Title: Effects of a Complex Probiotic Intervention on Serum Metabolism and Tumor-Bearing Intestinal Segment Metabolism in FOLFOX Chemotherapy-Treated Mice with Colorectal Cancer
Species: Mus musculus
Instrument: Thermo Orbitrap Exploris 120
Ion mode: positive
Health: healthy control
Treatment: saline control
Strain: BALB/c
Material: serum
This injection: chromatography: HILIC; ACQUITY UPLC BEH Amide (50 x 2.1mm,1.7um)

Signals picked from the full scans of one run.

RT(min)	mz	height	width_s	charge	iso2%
2.43	175.087	2.2e6	6	1	-
2.43	616.346	2.7e5	2	-	-
2.43	326.146	2.5e5	3	-	-
2.43	330.227	1.7e5	3	-	-
2.43	174.068	1.5e5	6	-	-
2.43	146.060	1.4e5	7	-	-
2.43	156.068	1.2e5	4	-	-
2.43	388.216	9.7e4	4	-	-
2.43	187.097	6.8e4	6	-	-
2.43	138.077	6.4e4	28	-	-
2.44	374.254	1.2e6	4	1	-
2.44	319.165	1.0e6	2	-	-
2.44	83.060	7.8e5	34	1	-
2.44	146.118	6.8e5	4	-	-
2.44	345.135	2.9e5	4	1	-
2.44	144.113	2.3e5	15	-	-
2.44	263.176	2.0e5	7	-	-
2.44	238.094	1.6e5	4	-	-
2.44	100.112	1.4e5	30	-	-
2.44	216.077	1.0e5	21	-	-
2.44	224.113	6.5e4	3	-	-
2.46	347.150	2.0e6	4	1	-
2.46	638.330	1.8e6	2	-	-
2.46	643.286	1.0e6	2	-	-
2.46	184.073	4.7e5	13	-	-
2.46	259.069	2.3e5	13	1	-
2.46	263.103	2.3e5	3	-	-
2.46	190.107	1.7e5	5	-	-
2.46	386.200	1.7e5	3	-	-
2.46	185.092	1.5e5	4	-	-
2.46	288.253	1.4e5	4	-	-
2.46	662.330	1.3e5	2	-	-
2.46	160.097	1.3e5	4	-	-
2.46	173.079	1.1e5	6	-	-
2.46	94.065	1.0e5	4	-	-
2.46	362.161	9.5e4	8	-	-
2.46	174.079	8.9e4	9	-	-
2.46	276.050	6.2e4	3	-	-
2.47	603.293	2.0e6	2	1	-
2.47	304.212	1.2e6	2	-	-
2.47	266.139	5.3e5	3	-	-
2.47	90.091	3.5e5	16	-	-
2.47	166.086	2.9e5	5	-	-
2.47	477.275	1.5e5	4	-	-
2.47	204.123	1.4e5	4	-	-
2.47	363.290	1.4e5	2	-	-
2.47	118.123	7.4e4	5	-	-
2.47	199.108	7.1e4	31	-	-
2.47	478.198	6.9e4	16	-	-
2.47	412.209	6.8e4	3	-	-
2.47	168.075	6.3e4	29	-	-
2.47	200.139	6.1e4	4	-	-
2.48	108.056	1.8e6	10	-	-
2.48	301.212	4.8e5	3	-	-
2.48	372.238	3.0e5	3	-	-
2.48	144.982	1.7e5	24	-	-
2.48	144.102	1.7e5	7	-	-
2.48	170.129	1.3e5	10	-	-
2.48	203.093	1.1e5	19	-	-
2.48	203.022	7.0e4	13	-	-
2.49	153.063	2.3e5	28	-	-
2.49	152.079	1.9e5	11	-	-
2.49	187.048	1.4e5	17	-	-
2.49	169.037	6.3e4	26	-	-
2.51	180.978	1.1e5	15	-	-
2.51	342.213	1.0e5	3	-	-
2.52	132.102	2.3e6	4	1	-
2.52	84.081	1.7e5	34	-	-
2.52	386.239	1.5e5	3	-	-
2.52	300.181	1.0e5	4	-	-
2.52	280.163	7.6e4	41	-	-
2.52	146.980	7.5e4	19	-	-
2.53	227.086	2.1e6	3	-	-
2.53	243.060	1.7e6	3	-	-
2.53	627.293	1.2e6	3	-	-
2.53	645.301	7.1e5	5	-	-
2.53	110.071	4.1e5	26	-	-
2.53	89.071	2.1e5	14	-	-
2.53	169.108	2.0e5	9	-	-
2.53	142.086	1.4e5	10	-	-
2.53	148.039	1.3e5	30	-	-
2.53	344.139	1.2e5	4	-	-
2.53	232.118	1.1e5	20	-	-
2.53	103.087	9.2e4	14	-	-
2.53	282.191	8.2e4	4	-	-
2.53	169.097	7.5e4	27	-	-
2.53	141.102	7.5e4	30	-	-
2.53	106.086	7.2e4	15	-	-
2.53	311.208	6.7e4	11	-	-
2.54	220.108	3.0e6	5	1	-
2.54	659.258	2.8e6	3	1	-
2.54	361.274	2.5e6	3	1	-
2.54	237.098	2.2e6	4	1	-
2.54	191.085	2.0e6	3	1	5
2.54	70.065	2.0e6	11	1	-
2.54	113.071	1.4e6	10	1	-
2.54	585.282	7.7e5	3	-	-
2.54	244.154	7.5e5	4	1	-
2.54	203.082	7.1e5	5	1	-
2.54	665.268	6.0e5	3	-	-
2.54	681.242	5.6e5	3	1	-
2.54	302.196	5.6e5	4	1	-
2.54	165.066	4.5e5	24	-	-
2.54	122.081	4.3e5	9	-	-
2.54	218.092	4.1e5	11	1	-
2.54	98.071	3.3e5	12	-	-
2.54	193.097	3.1e5	5	-	-
2.54	163.050	2.9e5	25	-	-
2.54	335.074	2.1e5	2	-	-
2.54	169.061	2.1e5	33	-	-
2.54	136.062	1.6e5	32	-	-
2.54	268.129	1.6e5	3	-	-
2.54	293.211	1.4e5	2	-	-
2.54	271.104	1.4e5	4	-	-
2.54	130.050	1.4e5	5	-	-
2.54	813.685	1.3e5	3	-	-
2.54	351.214	1.2e5	2	-	-
2.54	205.061	1.2e5	5	-	-
2.54	367.188	1.2e5	3	-	-
2.54	164.082	1.1e5	31	-	-
2.54	216.123	1.1e5	5	-	-
2.54	337.142	1.0e5	5	-	-
2.54	211.119	1.0e5	9	-	-
2.54	184.108	9.8e4	28	-	-
2.54	234.087	9.5e4	6	-	-
2.54	198.124	8.1e4	29	-	-
2.54	176.128	7.1e4	4	-	-
2.54	198.113	7.0e4	6	-	-
2.54	183.113	6.8e4	12	-	-
2.54	207.076	6.7e4	4	-	-
2.54	256.129	6.6e4	8	-	-
2.54	212.103	6.4e4	7	-	-
2.54	236.103	6.2e4	7	-	-
2.54	141.139	6.2e4	25	-	-
2.54	183.124	6.1e4	11	-	-
2.54	282.222	6.0e4	39	-	-
2.54	212.164	5.8e4	6	-	-
2.55	583.324	2.7e6	3	1	-
2.55	601.335	1.8e6	2	-	-
2.55	74.071	9.8e5	3	-	-
2.55	127.098	6.3e5	15	1	-
2.55	256.097	3.0e5	3	-	-
2.55	238.165	3.0e5	3	-	-
2.55	246.134	2.9e5	9	-	-
2.55	360.184	2.4e5	3	-	-
2.55	102.091	2.3e5	34	-	-
2.55	282.145	1.2e5	3	-	-
2.55	314.181	1.2e5	3	-	-
2.55	254.150	9.4e4	3	-	-
2.55	139.062	8.7e4	30	-	-
2.55	188.176	8.1e4	22	-	-
2.55	105.066	7.4e4	15	-	-
2.55	225.207	7.4e4	29	-	-
2.57	217.097	6.3e5	4	1	7
2.57	129.102	2.5e5	9	-	-
2.57	786.383	1.3e5	3	-	-
2.57	112.062	1.2e5	28	-	-
2.57	200.128	1.1e5	5	-	-
2.57	182.081	7.9e4	3	-	-
2.57	144.081	7.2e4	6	-	-
2.57	124.051	6.6e4	12	-	-
2.58	597.303	3.2e6	3	1	-
2.58	192.102	1.2e6	3	1	-
2.58	619.286	1.2e6	3	-	-
2.58	191.081	8.9e5	3	1	-
2.58	614.330	7.4e5	3	-	-
2.58	89.035	6.6e5	6	-	-
2.58	337.274	3.9e5	2	-	-
2.58	107.049	3.5e5	34	-	-
2.58	194.139	3.2e5	3	-	-
2.58	176.071	1.9e5	6	-	-
2.58	358.207	1.6e5	3	-	-
2.58	231.091	1.4e5	5	-	-
2.58	156.077	1.3e5	6	-	-
2.58	162.055	7.1e4	12	-	-
2.59	345.087	1.9e6	3	1	-
2.59	175.119	1.1e6	5	-	-
2.59	148.114	6.3e5	10	-	-
2.59	103.054	5.4e5	3	-	-
2.59	369.112	5.1e5	2	1	-
2.59	264.054	3.8e5	3	1	-
2.59	210.050	3.7e5	3	-	-
2.59	149.060	3.6e5	3	-	-
2.59	277.089	3.5e5	3	-	-
2.59	131.049	3.0e5	3	-	-
2.59	245.060	2.2e5	3	-	-
2.59	256.118	2.1e5	2	-	-
2.59	375.098	1.7e5	5	-	-
2.59	248.077	1.7e5	3	-	-
2.59	147.117	1.6e5	9	-	-
2.59	286.036	1.4e5	3	-	-
2.59	167.083	1.3e5	4	-	-
2.59	359.124	1.3e5	4	-	-
2.59	260.053	1.2e5	4	-	-
2.59	289.011	1.1e5	3	-	-
2.59	229.037	8.2e4	3	-	-
2.59	233.063	7.8e4	3	-	-
2.60	261.217	4.8e5	3	-	-
2.60	171.113	2.2e5	7	-	-
2.60	549.176	1.6e5	2	-	-
2.60	213.064	1.1e5	4	-	-
2.60	371.127	9.3e4	3	-	-
2.60	570.283	6.0e4	8	-	-
2.61	270.202	2.0e6	3	1	-
2.61	243.183	1.7e6	3	-	-
2.61	333.171	1.1e5	3	-	-
2.61	484.228	7.6e4	4	-	-
2.61	446.260	7.2e4	3	-	-
2.61	546.283	7.1e4	4	-	-
2.61	615.486	6.9e4	8	-	-
2.62	245.180	5.7e5	3	-	-
2.62	243.053	5.2e5	3	-	-
2.62	146.060	4.8e5	3	-	-
2.62	170.060	4.5e5	3	-	-
2.62	207.207	3.7e5	3	-	-
2.62	335.128	3.3e5	3	-	-
2.62	249.061	2.9e5	3	-	-
2.62	374.139	1.9e5	3	-	-
2.62	408.123	1.8e5	3	-	-
2.62	227.079	1.1e5	2	-	-
2.62	358.036	1.0e5	3	-	-
2.62	113.163	1.0e5	5	-	-
2.62	265.035	1.0e5	3	-	-
2.62	377.158	9.9e4	4	-	-
2.62	284.070	9.4e4	3	-	-
2.62	303.065	8.5e4	5	-	-
2.62	232.103	7.7e4	8	-	-
2.62	148.133	7.4e4	5	-	-
2.62	447.134	7.1e4	3	-	-
2.64	104.113	8.6e5	5	1	56
2.64	198.974	5.7e5	3	-	-
2.64	235.201	5.1e5	3	-	-
2.64	104.079	4.2e5	5	-	-
2.64	155.010	3.3e5	3	-	-
2.64	104.135	3.1e5	5	-	-
2.64	342.170	2.7e5	3	-	-
2.64	345.188	2.1e5	3	-	-
2.64	214.948	1.6e5	3	-	-
2.64	159.092	8.8e4	3	-	-
2.64	423.107	8.4e4	3	-	-
2.64	248.080	8.2e4	3	-	-
2.64	250.038	7.9e4	9	-	-
2.64	702.536	6.8e4	12	1	-
2.64	624.236	5.8e4	24	-	-
2.65	104.112	1.4e6	6	1	34
2.65	104.101	5.2e5	5	-	-
2.65	104.114	4.0e5	6	-	-
2.65	167.048	2.8e5	5	-	-
2.65	242.100	2.1e5	4	-	-
2.65	612.183	7.2e4	6	-	-
2.65	226.091	6.4e4	10	-	-
2.66	247.201	2.9e6	3	1	-
2.66	230.242	1.6e6	3	1	-
2.66	104.111	1.2e6	6	-	-
2.66	104.103	1.1e6	8	-	-
2.66	220.118	1.1e6	3	1	-
2.66	216.054	5.7e5	3	-	-
2.66	222.183	2.8e5	3	-	-
2.66	104.098	2.7e5	5	-	-
2.66	104.096	1.9e5	5	-	-
2.66	200.077	1.7e5	3	-	-
2.66	202.107	9.9e4	3	-	-
2.66	441.240	8.6e4	6	-	-
2.66	246.182	7.8e4	5	-	-
2.66	184.097	7.4e4	3	-	-
2.67	273.121	2.0e6	3	-	-
2.67	261.181	1.4e6	3	-	-
2.67	266.203	1.4e6	3	1	-
2.67	244.222	1.3e6	3	1	-
2.67	283.163	6.6e5	3	-	-
2.67	98.975	4.2e5	16	-	-
2.67	209.092	3.7e5	6	1	-
2.67	117.048	2.4e5	3	-	-
2.67	282.178	2.2e5	3	-	-
2.67	149.125	1.9e5	3	-	-
2.67	165.099	1.7e5	4	-	-
2.67	476.277	1.4e5	8	1	-
2.67	192.065	1.2e5	3	-	-
2.67	191.150	9.5e4	3	-	-
2.67	182.058	8.7e4	3	-	-
2.67	233.089	7.1e4	6	-	-
2.67	102.128	5.8e4	8	-	-
2.68	130.086	1.5e6	5	-	-
2.68	104.103	6.9e5	4	-	-
2.68	338.150	4.0e5	4	1	-
2.68	619.287	2.7e5	2	-	-
2.68	292.198	2.2e5	4	-	-
2.68	202.155	1.7e5	4	-	-
2.68	234.127	1.1e5	3	-	-
2.68	337.187	9.1e4	4	-	-
2.68	307.122	8.6e4	3	-	-
2.68	450.262	6.8e4	6	-	-
2.69	176.139	5.7e5	7	1	-
2.69	247.176	3.1e5	3	-	-
2.69	417.240	3.0e5	8	1	-
2.69	459.251	2.7e5	8	1	-
2.69	244.177	2.0e5	4	-	-
2.69	481.232	6.2e4	8	-	-
2.70	140.002	2.1e6	21	-	-
2.70	177.134	2.4e5	5	-	-
2.70	435.251	2.0e5	9	1	-
2.70	452.277	1.6e5	8	1	-
2.70	180.978	1.4e5	7	-	-
2.70	393.240	1.1e5	8	-	-
2.70	457.233	9.3e4	10	-	-
2.72	202.119	9.9e5	6	1	-
2.72	199.001	3.1e5	22	-	-
2.72	213.063	1.6e5	6	-	-
2.72	229.037	1.3e5	5	-	-
2.72	144.138	6.7e4	7	-	-
2.72	146.980	6.7e4	4	-	-
2.73	178.086	1.6e6	3	1	-
2.73	230.070	5.1e5	4	1	-
2.73	223.084	4.4e5	7	-	-
2.73	342.170	3.3e5	3	-	-
2.73	142.035	2.9e5	15	-	-
2.73	86.100	2.3e5	4	-	-
2.73	214.092	2.3e5	4	-	-
2.73	158.081	2.1e5	3	-	-
2.73	301.143	2.0e5	3	-	-
2.73	248.043	1.7e5	10	-	-
2.73	116.107	1.7e5	4	-	-
2.73	271.096	1.6e5	9	-	-
2.73	252.052	1.4e5	6	-	-
2.73	252.102	1.4e5	4	-	-
2.73	131.082	1.3e5	6	-	-
2.73	176.066	1.2e5	4	-	-
2.73	159.113	1.2e5	13	-	-
2.73	566.345	1.1e5	6	-	-
2.73	85.076	1.0e5	12	-	-
2.73	80.050	1.0e5	5	-	-
2.73	337.142	9.7e4	6	-	-
2.73	236.074	9.2e4	6	-	-
2.73	255.119	9.0e4	9	-	-
2.73	157.975	8.1e4	7	-	-
2.73	226.180	6.6e4	3	-	-
2.74	140.002	2.4e6	9	1	-
2.74	87.100	1.4e6	4	-	-
2.74	152.071	1.1e6	3	-	-
2.74	394.114	4.6e5	3	-	-
2.74	223.108	3.6e5	3	-	-
2.74	124.024	2.1e5	15	-	-
2.74	86.093	1.8e5	4	-	-
2.74	152.079	1.5e5	6	-	-
2.74	86.099	1.0e5	5	-	-
2.74	182.075	8.7e4	6	-	-
2.74	243.053	7.9e4	5	-	-
2.74	260.053	7.4e4	3	-	-
2.74	229.086	7.2e4	9	-	-
2.74	172.097	7.1e4	7	-	-
2.74	122.071	6.2e4	6	-	-
2.75	181.028	1.1e6	14	-	-
2.75	117.048	9.8e5	9	-	-
2.75	150.113	7.3e5	3	-	-
2.75	108.056	6.0e5	13	-	-
2.75	411.050	4.8e5	3	-	-
2.75	427.024	4.0e5	3	-	-
2.75	268.129	3.2e5	3	-	-
2.75	97.076	2.1e5	20	-	-
2.75	199.999	2.1e5	17	-	-
2.75	323.000	2.0e5	5	-	-
2.75	199.101	1.5e5	7	-	-
2.75	200.997	1.3e5	22	-	-
2.75	212.074	1.3e5	3	-	-
2.75	81.045	1.1e5	19	-	-
2.75	228.010	1.0e5	3	-	-
2.75	186.112	9.6e4	3	-	-
2.75	170.129	8.7e4	12	-	-
2.75	166.051	8.6e4	10	-	-
2.75	169.108	7.9e4	8	-	-
2.75	148.039	7.0e4	4	-	-
2.75	195.123	6.4e4	7	-	-
2.75	120.056	5.9e4	5	-	-
2.76	111.055	3.2e6	13	1	-
2.76	276.181	1.2e6	3	-	-
2.76	165.051	8.9e5	14	-	-
2.76	70.065	8.2e5	12	-	-
2.76	277.089	6.9e5	3	-	-
2.76	72.081	6.5e5	6	-	-
2.76	114.066	5.4e5	19	-	-
2.76	113.071	5.3e5	8	-	-
2.76	274.274	3.5e5	19	1	-
2.76	365.047	3.4e5	3	-	-
2.76	533.152	3.3e5	3	-	-
2.76	176.071	2.8e5	8	-	-
2.76	98.071	2.6e5	11	-	-
2.76	517.174	2.4e5	3	-	-
2.76	169.076	2.0e5	13	-	-
2.76	125.071	1.5e5	18	-	-
2.76	136.062	1.5e5	17	-	-
2.76	172.063	1.4e5	5	-	-
2.76	97.040	1.4e5	17	-	-
2.76	128.082	1.3e5	18	-	-
2.76	332.134	1.3e5	7	-	-
2.76	243.984	1.3e5	3	-	-
2.76	126.066	1.1e5	12	-	-
2.76	192.113	1.1e5	7	-	-
2.76	610.054	9.2e4	3	-	-
2.76	225.207	8.1e4	10	-	-
2.76	350.112	7.6e4	6	-	-
